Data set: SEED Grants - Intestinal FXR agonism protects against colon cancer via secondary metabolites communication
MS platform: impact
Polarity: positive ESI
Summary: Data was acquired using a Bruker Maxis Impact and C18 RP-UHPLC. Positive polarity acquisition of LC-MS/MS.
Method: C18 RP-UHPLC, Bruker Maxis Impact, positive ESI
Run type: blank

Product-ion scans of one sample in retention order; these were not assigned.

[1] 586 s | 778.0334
115.0741=1.3
157.1216=8.2
206.1392=1.8
215.1638=2.8
273.2053=1.2
353.2280=1.4
371.2404=2.5
411.2691=1.3
429.2787=2.5
487.3238=1.4
774.8521=1.4
775.1859=2.6
775.5167=2.1
778.0333=100.0

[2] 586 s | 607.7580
115.0760=40.0
117.0901=57.0
175.1327=31.4
233.1724=50.9
313.1996=39.4
331.2104=49.4
371.2392=48.9
389.2487=100.0
409.2658=43.8
438.2839=49.9
447.2931=92.3
503.3178=31.8
505.3354=88.7
563.3759=76.6

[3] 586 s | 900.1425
115.0750=41.1
117.0908=86.1
175.1328=100.0
186.1228=46.3
233.1740=87.4
291.2155=36.7
389.2527=58.4
447.2928=56.3
505.3329=76.0
563.3746=59.9
621.4177=54.7
679.4597=57.5
737.5038=56.9
795.5427=41.8

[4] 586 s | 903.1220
117.0899=5.3
175.1324=6.9
186.1238=5.3
233.1750=5.5
389.2483=7.0
447.2939=8.0
505.3318=7.6
563.3727=6.2
621.4171=8.1
679.4622=7.1
737.5059=6.4
795.5433=5.2
901.6122=8.5
903.1218=100.0

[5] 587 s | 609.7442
117.0909=4.8
175.1343=5.2
255.1543=5.2
313.1960=6.0
371.2391=4.6
389.2508=11.9
409.2647=4.5
429.2816=3.6
438.2870=6.5
447.2917=10.1
467.3080=5.4
505.3301=9.1
563.3737=7.2
609.7433=100.0

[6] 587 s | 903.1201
117.0906=5.2
175.1324=8.1
186.1225=6.5
233.1721=7.1
389.2495=9.1
447.2899=10.2
505.3332=11.9
563.3734=8.5
621.4146=9.5
679.4561=9.3
737.4988=7.2
795.5412=6.3
901.6107=11.0
903.1194=100.0

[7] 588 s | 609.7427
117.0910=4.8
175.1308=5.5
233.1742=6.0
313.1976=9.1
331.2080=4.6
371.2399=4.4
389.2484=15.7
438.2907=4.7
438.7836=5.4
447.2905=15.2
505.3311=15.5
506.3349=5.1
563.3748=12.5
609.7428=100.0

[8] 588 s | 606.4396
117.0897=33.5
233.1751=30.1
313.1977=39.9
331.2061=25.4
371.2369=27.7
380.2429=22.6
389.2490=88.8
390.2532=23.6
409.2639=25.7
438.2848=25.3
447.2902=100.0
505.3314=62.2
506.3354=21.5
563.3749=64.0

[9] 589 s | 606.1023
115.0747=19.7
117.0910=28.1
175.1322=26.6
313.1948=29.3
331.2052=23.9
371.2366=18.1
389.2486=50.0
409.2588=21.1
438.2835=21.4
447.2893=100.0
505.3310=54.8
506.3309=15.6
563.3708=54.3
603.4071=15.6

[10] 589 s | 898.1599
115.0748=47.0
117.0895=80.4
175.1319=100.0
233.1731=91.2
291.2161=36.7
389.2470=81.0
447.2884=83.1
505.3303=69.6
563.3712=68.2
621.4095=59.2
679.4567=90.8
737.4969=71.3
795.5319=53.8
853.5783=61.4

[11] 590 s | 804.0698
115.0761=19.2
117.0904=16.3
157.1205=100.0
175.1331=17.7
177.1144=14.5
215.1616=34.8
233.1734=20.9
371.2368=17.1
429.2787=21.5
487.3207=14.5
549.3524=14.3
563.3655=13.1
679.4531=12.8
709.4639=15.1

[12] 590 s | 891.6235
117.0902=43.1
157.1228=66.6
233.1717=100.0
389.2498=41.8
447.2908=50.4
563.3695=44.1
621.4117=47.0
679.4527=47.5
806.5529=78.9
807.0496=64.0
807.5541=65.5
888.0916=58.7
888.5993=95.7
889.0940=52.5

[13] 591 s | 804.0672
115.0742=15.5
117.0907=10.5
157.1204=100.0
158.1243=7.6
175.1299=11.5
206.1383=10.3
215.1627=30.5
233.1716=18.4
291.2132=8.4
295.1830=7.0
353.2267=9.6
371.2379=17.5
429.2765=15.0
487.3185=7.3

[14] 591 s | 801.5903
99.0807=7.1
115.0745=10.8
117.0895=21.6
157.1197=100.0
158.1224=7.0
175.1307=14.8
206.1360=10.5
215.1615=39.5
233.1706=20.5
273.2027=12.4
291.2140=7.7
353.2238=7.5
371.2345=12.4
429.2794=13.9

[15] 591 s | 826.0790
115.0738=29.3
117.0894=28.6
157.1197=100.0
175.1295=18.5
215.1617=25.0
233.1697=39.9
429.2672=17.2
545.3636=15.0
822.5612=31.7
823.0560=66.6
823.5408=36.0
823.8788=43.5
824.2070=15.4
824.5461=26.6

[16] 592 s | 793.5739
115.0744=15.5
117.0900=26.0
157.1201=100.0
175.1305=18.2
215.1633=24.5
233.1716=26.7
255.1516=12.8
273.2016=11.7
291.2134=13.1
353.2240=11.5
429.2747=11.2
487.3155=15.4
505.3260=11.2
665.4338=11.6

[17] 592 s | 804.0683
99.0810=11.6
115.0744=12.1
117.0897=12.3
157.1207=100.0
158.1241=10.8
175.1312=10.9
177.1162=8.4
206.1371=14.7
215.1618=34.8
233.1736=18.3
273.2030=10.2
353.2246=9.1
371.2362=18.0
429.2778=14.9

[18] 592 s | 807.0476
115.0740=1.2
157.1202=10.2
158.1240=1.1
206.1377=1.5
215.1620=4.2
255.1530=1.0
273.2029=1.1
295.1844=1.2
353.2250=2.1
371.2383=2.4
429.2784=3.3
487.3156=1.9
805.5386=1.2
807.0471=100.0

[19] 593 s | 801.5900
115.0731=8.7
117.0899=13.7
157.1204=100.0
158.1245=7.5
175.1311=19.0
206.1384=6.4
215.1615=36.1
233.1722=25.0
273.2025=13.9
291.2131=6.4
353.2240=9.9
371.2372=17.6
429.2747=17.9
487.3179=7.2

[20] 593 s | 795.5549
99.0791=9.9
115.0727=11.3
117.0900=9.7
157.1198=100.0
158.1235=9.7
175.1292=13.6
215.1605=27.2
233.1722=23.5
353.2257=10.8
371.2370=16.7
429.2793=18.5
469.3140=9.5
487.3162=13.4
545.3575=7.7

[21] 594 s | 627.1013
115.0745=58.0
117.0890=76.0
175.1295=76.4
233.1730=43.2
313.1931=50.7
331.2059=40.5
389.2463=77.4
409.2622=45.2
429.2809=38.7
438.2830=54.9
447.2902=92.5
505.3310=87.9
563.3739=55.7
621.4173=100.0

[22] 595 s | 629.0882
117.0897=5.1
175.1308=6.7
233.1732=5.4
313.1975=7.3
331.2039=4.9
371.2377=5.1
389.2465=14.0
409.2625=5.2
447.2894=13.6
467.3059=5.4
505.3310=12.1
563.3709=7.6
621.4137=9.9
629.0892=100.0

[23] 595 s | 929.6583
115.0739=39.7
117.0902=97.1
175.1318=100.0
186.1214=40.7
233.1735=94.3
291.2136=30.7
389.2491=31.1
447.2908=44.9
505.3307=49.2
563.3718=53.8
621.4158=47.1
679.4551=50.2
737.4985=46.6
795.5398=40.5

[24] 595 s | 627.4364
117.0902=54.8
175.1328=28.5
233.1716=28.7
313.1959=29.1
331.2057=29.4
389.2488=76.0
409.2614=35.4
447.2902=100.0
467.3078=25.1
496.3281=24.4
505.3311=63.1
563.3710=48.0
621.4135=67.4
622.4207=35.9

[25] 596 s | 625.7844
117.0902=34.5
175.1319=54.2
233.1734=36.0
313.1971=42.9
380.2426=28.0
389.2484=79.3
447.2896=92.1
448.2931=31.3
467.3028=33.6
505.3316=70.3
563.3751=56.0
621.4131=57.9
622.0211=32.0
623.0291=100.0

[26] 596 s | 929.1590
115.0745=31.8
117.0899=84.3
175.1311=100.0
233.1724=77.0
291.2148=33.6
389.2471=51.8
447.2881=44.7
505.3282=40.5
563.3727=47.3
621.4161=45.5
679.4530=60.3
737.4991=56.7
795.5386=52.4
853.5822=40.6

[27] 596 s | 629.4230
117.0896=10.7
175.1311=13.1
313.1972=12.8
331.2059=9.2
389.2486=22.2
409.2651=11.7
438.2837=10.0
447.2888=22.1
496.3297=9.1
505.3320=15.5
506.3333=9.4
563.3713=16.2
621.4117=17.2
629.4210=100.0

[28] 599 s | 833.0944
115.0734=13.6
117.0916=14.5
157.1209=100.0
158.1252=9.5
175.1324=11.0
215.1631=31.8
233.1741=14.4
273.2052=14.2
295.1819=7.8
371.2360=16.6
411.2691=8.8
429.2804=21.0
487.3237=12.9
780.1972=7.8

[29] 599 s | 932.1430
117.0906=7.7
175.1319=11.4
233.1752=11.3
389.2489=9.2
447.2919=13.2
448.2954=5.4
505.3314=10.7
563.3745=9.9
621.4172=12.3
679.4589=9.7
737.4984=8.2
738.5016=5.6
795.5408=8.1
932.1413=100.0

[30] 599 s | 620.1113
115.0791=17.1
117.0901=22.4
175.1310=22.7
331.9550=15.1
389.2497=18.2
413.9748=15.1
447.2935=35.7
455.9870=24.6
475.9881=14.1
477.9905=34.9
505.3294=22.9
540.0040=100.0
558.0142=27.7
563.3754=26.8

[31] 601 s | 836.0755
115.0742=1.7
117.0908=1.4
157.1220=12.4
177.1181=1.4
206.1380=3.5
215.1630=4.9
273.2056=2.2
295.1889=1.3
353.2312=2.4
371.2399=2.4
429.2795=4.4
487.3222=2.5
833.5936=1.2
836.0746=100.0

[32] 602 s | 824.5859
99.0819=11.8
115.0766=20.3
117.0905=19.5
157.1220=100.0
161.1161=10.6
175.1322=13.6
215.1641=21.6
233.1758=26.5
371.2388=10.7
429.2800=23.0
447.2961=13.0
487.3214=12.5
651.4210=13.0
723.4845=12.7

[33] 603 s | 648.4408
117.0915=7.4
175.1329=10.5
233.1737=8.7
313.1996=7.2
331.2080=6.2
380.2451=6.6
389.2497=14.2
390.2554=5.6
447.2893=13.5
467.3092=6.4
505.3352=12.3
563.3753=7.8
621.4181=10.3
648.4398=100.0

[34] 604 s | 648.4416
117.0922=7.6
175.1330=8.4
313.1996=5.8
380.2457=5.4
389.2537=10.3
409.2666=6.6
438.2860=6.1
447.2938=12.4
496.3296=6.2
505.3362=8.6
525.3506=5.5
563.3735=7.6
621.4172=9.9
648.4413=100.0

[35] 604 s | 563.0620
99.0821=34.2
157.1241=100.0
233.1745=53.7
295.1860=34.2
310.3164=66.7
313.2065=56.2
371.2393=94.9
401.2658=34.8
428.2694=32.5
429.2794=81.7
469.3290=36.9
550.7164=57.1
554.3774=33.0
561.3972=32.5

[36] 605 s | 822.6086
117.0905=40.9
157.1240=100.0
173.1181=16.6
175.1332=29.2
215.1661=22.5
233.1731=26.4
255.1560=13.2
273.2046=14.0
291.2151=16.3
371.2409=26.2
429.2831=24.2
593.3906=14.0
739.4849=14.3
775.5129=13.2

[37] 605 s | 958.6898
115.0770=53.5
117.0917=91.7
175.1332=96.8
233.1750=100.0
389.2528=39.9
447.2939=50.6
505.3394=55.3
563.3735=65.3
621.4199=45.8
679.4625=43.3
737.5003=51.0
795.5460=50.0
853.5858=45.5
911.6354=32.5

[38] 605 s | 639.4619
117.0924=100.0
175.1337=52.7
233.1729=40.2
291.2164=33.3
331.2082=26.4
389.2502=61.2
438.2871=31.5
445.2748=26.0
447.2945=68.5
467.3056=27.3
503.3277=27.1
505.3343=62.5
563.3795=64.5
621.4224=57.2

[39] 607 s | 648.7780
175.1333=7.0
313.1997=8.0
331.2109=8.4
380.2472=9.7
389.2534=17.9
409.2665=13.3
438.2883=11.5
447.2939=25.9
467.3107=12.0
496.3283=8.4
505.3375=19.6
563.3765=13.3
621.4199=15.1
648.7762=100.0

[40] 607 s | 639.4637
117.0920=62.4
175.1352=50.5
233.1726=47.0
371.2396=52.8
389.2524=100.0
409.2675=35.6
438.2892=41.8
447.2951=91.3
448.2984=30.5
467.3109=46.6
505.3347=87.8
563.3776=66.7
621.4247=55.7
622.4172=37.3

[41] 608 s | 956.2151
115.0768=46.1
117.0916=100.0
157.1235=42.1
175.1316=73.8
233.1741=89.6
389.2515=55.4
447.2944=46.0
505.3372=69.4
563.3766=44.2
621.4198=80.0
679.4654=91.9
737.5069=61.7
795.5460=64.6
853.5886=47.8

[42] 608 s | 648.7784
175.1343=8.2
389.2535=18.8
409.2663=10.4
438.2902=15.1
447.2956=19.1
467.3127=9.8
496.3286=8.5
505.3368=21.0
506.3412=7.9
525.3588=8.5
563.3786=16.3
621.4197=17.6
622.4254=7.9
648.7782=100.0

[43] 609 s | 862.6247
115.0774=19.8
117.0926=14.6
157.1231=100.0
158.1271=21.9
177.1200=14.3
206.1394=21.5
215.1641=40.7
233.1756=32.7
331.2509=11.5
353.2300=14.0
371.2447=22.2
429.2864=26.1
487.3308=14.9
545.3644=13.9

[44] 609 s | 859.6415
115.0756=10.1
117.0928=9.3
157.1232=100.0
158.1263=10.3
175.1339=18.8
206.1399=8.6
215.1657=26.9
233.1752=19.1
273.2098=8.2
291.2168=7.7
353.2319=8.9
371.2437=11.7
429.2841=10.9
487.3245=8.1

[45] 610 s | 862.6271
99.0814=9.2
115.0763=13.8
117.0934=12.3
157.1237=100.0
158.1277=12.5
177.1212=11.3
206.1404=14.5
215.1655=42.2
233.1760=17.4
273.2053=8.8
371.2439=19.1
429.2848=12.8
487.3271=8.8
862.6177=10.3

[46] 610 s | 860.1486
99.0819=11.2
115.0767=16.7
117.0909=7.9
157.1231=100.0
158.1268=15.7
175.1331=17.0
215.1644=46.6
233.1775=16.8
235.1631=8.0
273.2101=14.9
291.2187=10.7
353.2304=8.4
371.2430=13.4
429.2822=13.1

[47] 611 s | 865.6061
115.0763=3.3
157.1237=17.6
158.1293=3.5
206.1412=3.3
215.1667=6.7
233.1744=3.8
273.2075=3.1
371.2426=4.4
429.2878=4.7
487.3305=3.1
862.6083=2.7
862.9268=2.7
863.2546=2.6
865.6068=100.0

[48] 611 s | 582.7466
99.0810=21.4
115.0784=27.1
157.1231=100.0
215.1651=20.2
255.1559=36.8
295.1839=26.0
371.2443=81.8
411.2812=28.9
429.2841=41.7
487.3308=37.2
505.3438=19.8
545.3645=20.9
564.3795=18.7

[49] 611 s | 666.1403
115.0761=73.5
117.0931=54.9
175.1348=100.0
233.1768=41.1
313.1997=35.3
331.2104=31.0
371.2468=30.8
389.2559=85.7
429.2837=47.4
438.2944=34.6
447.2961=67.3
505.3427=44.6
563.3839=65.5
621.4227=47.3

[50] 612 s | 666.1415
115.0766=48.3
117.0927=100.0
175.1337=88.6
233.1769=28.3
313.2037=32.9
371.2423=38.8
387.2391=28.7
389.2536=68.2
429.2873=25.4
447.2954=89.6
448.2988=28.0
505.3376=55.8
563.3826=48.7
621.4270=70.1

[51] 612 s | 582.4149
115.0773=19.5
157.1239=100.0
215.1676=27.8
255.1552=21.1
295.1852=24.3
313.1953=23.9
371.2426=23.0
411.2761=18.6
412.2780=24.1
429.2863=51.6
563.3939=21.3

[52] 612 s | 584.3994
115.0762=2.8
132.9891=3.4
157.1230=11.0
215.1647=3.5
255.1573=4.9
371.2430=12.7
429.2803=7.4
487.3350=5.8
563.3767=4.8
584.4012=100.0

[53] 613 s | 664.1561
115.0773=87.7
117.0926=86.4
175.1335=100.0
233.1766=80.0
313.2027=60.1
331.2138=47.2
387.2393=48.1
389.2531=72.8
409.2688=50.6
447.2968=98.4
467.3142=41.3
505.3372=66.2
563.3794=70.5
621.4235=87.5

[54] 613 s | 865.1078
99.0812=3.0
115.0761=1.8
157.1251=14.0
158.1283=2.2
175.1332=2.5
177.1207=2.0
215.1672=2.8
216.1717=2.1
233.1767=3.2
273.2101=2.1
371.2436=3.1
429.2888=3.0
487.3274=2.7
865.1078=100.0

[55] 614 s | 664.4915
117.0926=59.6
175.1354=40.3
186.1249=44.2
233.1772=46.5
313.2018=43.9
371.2436=29.1
389.2570=93.5
409.2687=32.4
447.2966=100.0
467.3172=29.7
496.3321=31.8
505.3429=93.4
563.3844=70.8
621.4254=64.3

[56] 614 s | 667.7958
117.0927=5.9
175.1349=7.0
313.2021=5.7
331.2131=5.4
389.2561=10.2
409.2748=5.1
438.2911=8.0
447.2975=11.2
467.8177=5.7
496.3309=5.4
505.3420=8.6
563.3799=9.8
621.4263=10.3
667.7962=100.0

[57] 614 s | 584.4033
157.1243=10.0
215.1651=2.9
284.8191=3.4
291.0994=2.9
295.1882=3.0
372.2613=4.4
391.7877=2.8
400.2729=3.4
429.2858=9.4
469.3095=3.3
478.8526=2.9
488.3232=2.9
545.3915=4.0
584.4023=100.0

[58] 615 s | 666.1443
117.0927=45.0
175.1353=52.0
233.1773=48.0
313.2022=42.7
331.2130=38.8
389.2554=73.6
409.2733=44.0
438.2924=55.8
447.2976=100.0
467.3125=43.5
496.3329=30.2
505.3406=77.6
563.3832=60.7
621.4277=75.5

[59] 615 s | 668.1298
175.1348=7.3
331.2108=7.6
380.2499=9.4
389.2562=21.1
409.2733=10.9
438.2933=11.2
438.7975=7.5
447.2977=18.2
467.3146=12.4
496.3370=8.4
505.3412=17.5
563.3816=10.6
621.4277=15.4
668.1302=100.0

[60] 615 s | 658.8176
115.0764=37.1
117.0921=53.1
157.1263=32.1
175.1348=75.5
233.1796=42.7
291.2234=26.3
389.2504=60.7
438.3011=27.3
447.2982=86.7
448.2996=26.4
505.3394=100.0
563.3867=56.1
564.3907=35.3
621.4241=48.0
